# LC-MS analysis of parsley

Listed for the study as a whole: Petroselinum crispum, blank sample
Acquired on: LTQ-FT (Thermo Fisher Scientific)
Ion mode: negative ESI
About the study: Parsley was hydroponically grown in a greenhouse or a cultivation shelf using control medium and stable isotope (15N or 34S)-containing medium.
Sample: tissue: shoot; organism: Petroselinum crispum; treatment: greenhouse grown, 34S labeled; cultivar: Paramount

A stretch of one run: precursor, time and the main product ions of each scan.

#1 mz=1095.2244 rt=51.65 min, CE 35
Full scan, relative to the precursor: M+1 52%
[1080.854, 6], [1078.394, 11],
[1077.470, 9], [1053.332, 4],
[1052.312, 12], [1051.401, 21],
[956.573, 4], [920.496, 36],
[919.480, 100], [802.210, 3],
[504.342, 4], [487.848, 3]

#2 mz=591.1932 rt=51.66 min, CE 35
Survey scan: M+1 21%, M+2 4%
[573.340, 14], [561.285, 4],
[549.116, 3], [547.889, 8],
[547.052, 10], [539.620, 8],
[531.229, 4], [529.549, 4],
[519.092, 5], [485.316, 5],
[477.362, 4], [452.676, 8],
[445.183, 100], [427.274, 3],
[415.393, 58], [403.216, 3],
[381.195, 4], [295.262, 5],
[255.259, 3]

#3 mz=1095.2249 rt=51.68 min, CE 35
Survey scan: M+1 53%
[1077.313, 19], [1053.414, 5],
[1051.305, 15], [919.427, 100],
[787.499, 5], [587.077, 3],
[431.196, 4]

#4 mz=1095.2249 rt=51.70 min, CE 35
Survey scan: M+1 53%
[1078.215, 4], [1077.396, 7],
[1066.186, 4], [1052.363, 13],
[1051.506, 31], [920.376, 43],
[919.485, 100], [917.414, 3],
[804.192, 3], [586.988, 4],
[505.353, 4]

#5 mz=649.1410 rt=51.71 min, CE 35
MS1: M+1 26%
[631.308, 57], [630.207, 42],
[619.210, 4], [616.122, 4],
[613.407, 13], [612.583, 8],
[607.321, 35], [606.291, 23],
[605.386, 33], [604.708, 35],
[603.037, 4], [595.265, 5],
[589.387, 42], [588.231, 31],
[587.212, 19], [586.305, 12],
[564.438, 5], [563.108, 5],
[561.062, 3], [557.633, 3],
[533.112, 4], [532.409, 3],
[516.734, 6], [503.273, 18],
[485.159, 3], [473.393, 28],
[472.389, 100], [471.281, 26],
[466.552, 3], [454.311, 4],
[284.060, 4]

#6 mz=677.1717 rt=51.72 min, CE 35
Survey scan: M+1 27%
[633.159, 100]

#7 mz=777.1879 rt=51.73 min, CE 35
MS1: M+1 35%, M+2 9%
[733.143, 100]

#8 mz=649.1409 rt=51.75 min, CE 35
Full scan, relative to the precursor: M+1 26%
[631.292, 74], [630.224, 57],
[619.380, 6], [617.548, 6],
[616.440, 6], [613.312, 19],
[612.261, 6], [607.253, 55],
[606.232, 52], [605.238, 100],
[604.392, 45], [603.150, 11],
[595.233, 4], [589.281, 51],
[588.431, 58], [587.367, 21],
[586.348, 18], [562.967, 12],
[556.362, 3], [549.889, 4],
[545.245, 5], [533.026, 7],
[529.416, 6], [526.272, 5],
[523.223, 12], [517.078, 3],
[503.225, 30], [473.401, 46],
[472.304, 96], [471.348, 36],
[464.322, 5], [455.331, 5],
[424.485, 4], [355.165, 5],
[299.241, 16], [284.060, 7]

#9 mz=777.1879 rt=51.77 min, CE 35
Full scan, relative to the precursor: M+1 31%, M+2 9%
[733.296, 100], [732.614, 16]

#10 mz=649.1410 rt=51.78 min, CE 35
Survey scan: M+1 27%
[631.343, 72], [630.298, 62],
[619.105, 10], [616.338, 4],
[613.416, 9], [612.532, 19],
[607.265, 47], [606.233, 40],
[605.221, 100], [604.240, 45],
[603.222, 12], [589.157, 62],
[588.225, 48], [587.517, 13],
[586.298, 16], [577.332, 5],
[568.339, 4], [564.320, 9],
[563.093, 7], [558.350, 6],
[556.137, 4], [545.380, 10],
[542.439, 6], [507.386, 5],
[506.231, 5], [503.289, 37],
[490.091, 4], [486.236, 5],
[473.374, 33], [472.315, 77],
[471.459, 28], [464.190, 5],
[462.222, 10], [454.373, 5],
[311.258, 4], [284.075, 5]

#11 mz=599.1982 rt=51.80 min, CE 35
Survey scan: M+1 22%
[581.309, 11], [555.276, 100],
[417.288, 14], [399.196, 76],
[373.225, 5], [285.158, 10],
[199.091, 15]

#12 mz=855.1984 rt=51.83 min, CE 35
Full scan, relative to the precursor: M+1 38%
[837.338, 51], [836.495, 27],
[823.292, 19], [819.441, 15],
[813.266, 10], [811.185, 60],
[810.208, 20], [809.289, 13],
[794.830, 13], [769.201, 13],
[767.337, 7], [765.196, 7],
[735.999, 6], [699.382, 32],
[693.220, 6], [691.438, 6],
[681.187, 100], [678.541, 7],
[663.138, 18], [650.636, 9],
[645.148, 22], [623.211, 33],
[621.316, 7], [591.192, 59],
[581.463, 7], [567.564, 7],
[565.208, 20], [563.444, 11],
[560.797, 7], [549.301, 10],
[537.295, 7], [485.350, 16],
[417.404, 10], [380.910, 9],
[308.978, 6], [291.316, 7]

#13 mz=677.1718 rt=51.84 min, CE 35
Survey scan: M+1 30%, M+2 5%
[634.211, 55], [633.229, 100],
[591.152, 4]

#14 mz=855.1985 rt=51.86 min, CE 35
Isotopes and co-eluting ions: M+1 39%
[839.306, 8], [837.472, 55],
[836.382, 39], [831.987, 18],
[827.246, 10], [825.275, 19],
[824.400, 10], [811.175, 100],
[810.344, 34], [806.901, 8],
[795.556, 18], [794.713, 11],
[769.498, 25], [767.577, 14],
[754.515, 16], [724.907, 10],
[718.697, 9], [713.365, 11],
[699.386, 93], [681.116, 79],
[679.388, 13], [678.333, 36],
[623.203, 62], [593.325, 9],
[591.269, 38], [587.469, 8],
[575.362, 10], [567.559, 8],
[565.216, 15], [561.474, 8],
[549.462, 22], [545.359, 10],
[539.464, 10], [519.236, 12],
[485.150, 28], [417.183, 9]

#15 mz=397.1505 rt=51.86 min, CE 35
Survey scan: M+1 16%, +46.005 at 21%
[382.089, 10], [378.949, 42],
[363.841, 8], [360.867, 9],
[353.133, 4], [351.243, 8],
[349.111, 6], [340.203, 6],
[337.085, 6], [334.673, 12],
[325.335, 4], [317.367, 4],
[309.192, 9], [299.295, 6],
[267.807, 6], [239.032, 4],
[235.085, 100], [233.165, 6],
[215.242, 5], [193.127, 10],
[178.208, 6]

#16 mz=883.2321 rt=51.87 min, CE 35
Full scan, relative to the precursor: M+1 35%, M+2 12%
[865.477, 26], [864.477, 22],
[863.199, 6], [850.455, 4],
[847.220, 5], [839.013, 100],
[838.114, 18], [836.990, 15],
[822.588, 4], [821.419, 22],
[803.442, 5], [796.636, 4],
[793.717, 7], [791.579, 5],
[784.882, 8], [769.408, 4],
[767.658, 4], [723.350, 10],
[707.406, 14], [705.728, 5],
[688.806, 4], [686.894, 4],
[685.236, 4], [659.065, 15],
[625.709, 4], [548.410, 5],
[545.418, 4], [524.278, 9],
[513.309, 4], [477.217, 6],
[411.105, 15], [399.027, 5],
[367.202, 98], [291.132, 47],
[270.165, 4], [265.122, 5]

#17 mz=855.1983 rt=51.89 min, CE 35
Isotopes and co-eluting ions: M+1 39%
[837.384, 49], [836.527, 35],
[825.536, 7], [811.275, 49],
[810.425, 23], [809.065, 13],
[801.308, 6], [793.599, 7],
[783.306, 6], [782.245, 7],
[767.225, 16], [765.486, 7],
[747.329, 10], [732.986, 6],
[721.163, 9], [699.135, 29],
[696.393, 8], [693.471, 14],
[681.254, 88], [651.327, 20],
[623.192, 36], [621.269, 21],
[609.292, 13], [595.593, 10],
[591.175, 100], [587.237, 8],
[575.375, 7], [567.274, 12],
[565.342, 16], [535.151, 9],
[514.139, 7], [491.677, 8],
[417.228, 10], [337.339, 7],
[335.186, 9], [299.119, 11]

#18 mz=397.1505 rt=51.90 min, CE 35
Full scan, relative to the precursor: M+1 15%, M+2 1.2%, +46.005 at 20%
[382.265, 6], [381.129, 8],
[379.033, 8], [367.392, 7],
[355.001, 18], [354.088, 9],
[353.244, 23], [331.204, 13],
[317.213, 6], [300.271, 15],
[278.937, 8], [245.282, 23],
[243.225, 15], [235.187, 100],
[192.927, 10], [159.188, 14]

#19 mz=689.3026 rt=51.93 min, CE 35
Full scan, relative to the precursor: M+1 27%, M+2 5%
[589.293, 100], [526.390, 7],
[337.169, 3]

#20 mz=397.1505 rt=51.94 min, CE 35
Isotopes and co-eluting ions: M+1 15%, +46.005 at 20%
[382.078, 21], [381.188, 13],
[378.971, 8], [369.267, 23],
[365.249, 6], [355.266, 47],
[353.985, 11], [353.174, 31],
[340.078, 5], [337.262, 7],
[324.955, 9], [299.285, 6],
[293.334, 7], [278.910, 13],
[247.133, 11], [239.218, 9],
[235.116, 100], [193.147, 46],
[177.989, 9], [163.086, 5],
[162.111, 10]

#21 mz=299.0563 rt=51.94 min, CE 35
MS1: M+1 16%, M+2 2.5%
[284.053, 100]

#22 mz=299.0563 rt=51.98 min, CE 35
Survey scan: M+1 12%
[284.054, 100]

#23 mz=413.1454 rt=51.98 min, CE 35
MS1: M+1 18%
[369.290, 3], [331.288, 5],
[311.310, 4], [269.043, 10],
[268.079, 8], [209.149, 100],
[194.072, 13], [178.996, 5]

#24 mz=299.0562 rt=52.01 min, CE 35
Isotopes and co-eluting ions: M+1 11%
[284.037, 100]

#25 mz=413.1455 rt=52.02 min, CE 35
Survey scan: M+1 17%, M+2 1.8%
[331.084, 9], [311.221, 3],
[291.255, 4], [269.074, 9],
[268.131, 16], [209.110, 100],
[194.150, 16], [179.059, 5]

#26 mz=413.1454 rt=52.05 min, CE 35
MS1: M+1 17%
[311.169, 4], [269.212, 4],
[268.240, 7], [209.038, 100],
[193.979, 21], [178.950, 4]

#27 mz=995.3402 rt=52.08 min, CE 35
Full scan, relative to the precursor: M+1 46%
[977.429, 100], [935.292, 67],
[933.502, 33], [932.763, 24],
[916.157, 33], [907.349, 24],
[890.673, 21], [889.510, 21],
[875.406, 27], [863.658, 39],
[817.666, 36], [814.895, 49],
[779.214, 29], [773.164, 24],
[577.384, 37], [545.152, 47],
[509.178, 31], [440.485, 17]

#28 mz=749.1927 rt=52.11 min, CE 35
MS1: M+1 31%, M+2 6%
[731.349, 8], [730.562, 4],
[705.212, 100], [704.413, 10],
[703.107, 6], [701.224, 7],
[687.341, 11], [661.303, 24],
[647.197, 14], [606.341, 3],
[587.219, 4], [523.262, 4],
[300.167, 8]

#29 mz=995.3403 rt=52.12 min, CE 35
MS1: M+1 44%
[977.427, 88], [959.227, 22],
[950.536, 25], [935.548, 48],
[908.671, 35], [878.918, 18],
[857.443, 31], [736.396, 100],
[676.354, 41], [547.473, 54],
[539.002, 21], [400.013, 25]

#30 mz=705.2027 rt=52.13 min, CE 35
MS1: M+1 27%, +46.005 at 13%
[687.200, 41], [661.315, 100],
[660.667, 6], [647.194, 40],
[605.226, 11], [587.324, 27]

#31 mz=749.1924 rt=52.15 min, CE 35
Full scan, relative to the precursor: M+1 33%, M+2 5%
[731.272, 5], [705.101, 100],
[703.124, 3], [701.237, 4],
[687.140, 12], [661.190, 29],
[647.233, 10], [586.999, 5]

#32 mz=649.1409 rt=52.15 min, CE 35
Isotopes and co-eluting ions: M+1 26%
[631.364, 23], [630.241, 13],
[613.298, 3], [607.187, 46],
[606.164, 25], [605.224, 17],
[604.385, 6], [589.244, 100],
[588.200, 64], [587.438, 20],
[503.266, 5], [473.362, 25],
[472.485, 7], [471.746, 3]

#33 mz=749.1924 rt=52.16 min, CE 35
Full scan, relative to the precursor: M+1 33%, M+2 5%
[732.399, 85], [731.324, 100],
[725.479, 11], [720.431, 11],
[719.267, 17], [717.287, 9],
[713.974, 18], [707.396, 19],
[706.270, 54], [705.567, 48],
[704.227, 20], [702.432, 9],
[701.346, 15], [690.446, 30],
[689.486, 15], [687.140, 16],
[683.979, 9], [664.192, 16],
[662.349, 43], [649.439, 9],
[599.591, 10], [588.422, 20],
[587.589, 23], [582.410, 13],
[574.289, 27], [573.334, 55],
[563.300, 42], [553.208, 9],
[545.180, 16], [540.377, 16],
[538.331, 22], [537.455, 9],
[525.979, 26], [524.230, 13],
[431.033, 11], [417.216, 23]

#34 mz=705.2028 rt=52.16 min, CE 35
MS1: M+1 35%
[687.194, 36], [661.090, 100],
[659.286, 3], [647.249, 26],
[605.319, 9], [587.263, 25]

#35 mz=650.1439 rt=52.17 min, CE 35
[640.963, 5], [632.261, 43],
[631.354, 76], [627.576, 4],
[619.415, 5], [614.373, 7],
[613.442, 3], [608.337, 35],
[607.156, 30], [605.997, 22],
[603.428, 3], [590.379, 77],
[589.374, 49], [588.626, 30],
[587.424, 25], [570.327, 4],
[564.357, 4], [545.738, 5],
[525.406, 4], [504.491, 4],
[489.036, 4], [488.405, 6],
[487.456, 3], [474.465, 20],
[473.414, 100], [472.160, 12],
[469.465, 5], [462.945, 3],
[454.395, 5], [335.185, 4]

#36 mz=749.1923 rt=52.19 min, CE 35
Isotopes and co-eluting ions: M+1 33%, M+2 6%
[731.349, 6], [705.170, 100],
[704.555, 9], [687.275, 13],
[661.182, 36], [647.202, 6],
[587.174, 4]

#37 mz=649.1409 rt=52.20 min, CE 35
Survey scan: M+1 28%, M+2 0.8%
[631.259, 16], [630.293, 6],
[607.235, 49], [606.189, 11],
[605.507, 5], [589.272, 100],
[588.238, 32], [587.207, 9],
[473.336, 20], [472.474, 5]

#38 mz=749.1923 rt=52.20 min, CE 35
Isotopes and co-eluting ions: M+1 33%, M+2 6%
[732.270, 70], [731.408, 81],
[720.427, 12], [719.194, 19],
[713.423, 12], [708.164, 10],
[705.696, 100], [703.548, 25],
[702.317, 21], [701.088, 23],
[692.396, 10], [689.227, 13],
[677.927, 8], [670.918, 8],
[662.342, 8], [660.331, 15],
[658.186, 11], [654.469, 19],
[636.183, 10], [627.668, 8],
[620.278, 8], [601.368, 12],
[574.462, 10], [573.247, 25],
[557.872, 11], [556.354, 11],
[552.972, 12], [545.223, 27],
[537.920, 12], [536.141, 10],
[530.168, 15], [525.381, 8],
[524.586, 8], [523.476, 30],
[521.192, 8], [315.128, 8]

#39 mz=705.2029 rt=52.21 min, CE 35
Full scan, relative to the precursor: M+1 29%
[687.109, 30], [661.173, 100],
[647.188, 14], [605.306, 8],
[587.247, 20]

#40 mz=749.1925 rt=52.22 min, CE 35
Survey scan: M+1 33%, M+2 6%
[732.761, 31], [732.051, 79],
[731.300, 69], [719.293, 67],
[706.674, 88], [705.483, 100],
[704.222, 52], [702.386, 24],
[701.431, 58], [689.466, 28],
[688.317, 51], [670.047, 18],
[665.865, 20], [664.522, 34],
[660.330, 25], [659.086, 23],
[637.407, 16], [629.814, 17],
[627.286, 24], [602.998, 17],
[574.445, 44], [573.480, 51],
[564.203, 15], [553.345, 16],
[545.433, 36], [539.162, 29],
[538.055, 42], [537.392, 23],
[530.178, 20], [526.468, 55],
[524.894, 28], [498.081, 31],
[440.118, 18], [417.188, 15],
[389.007, 17], [365.338, 22]
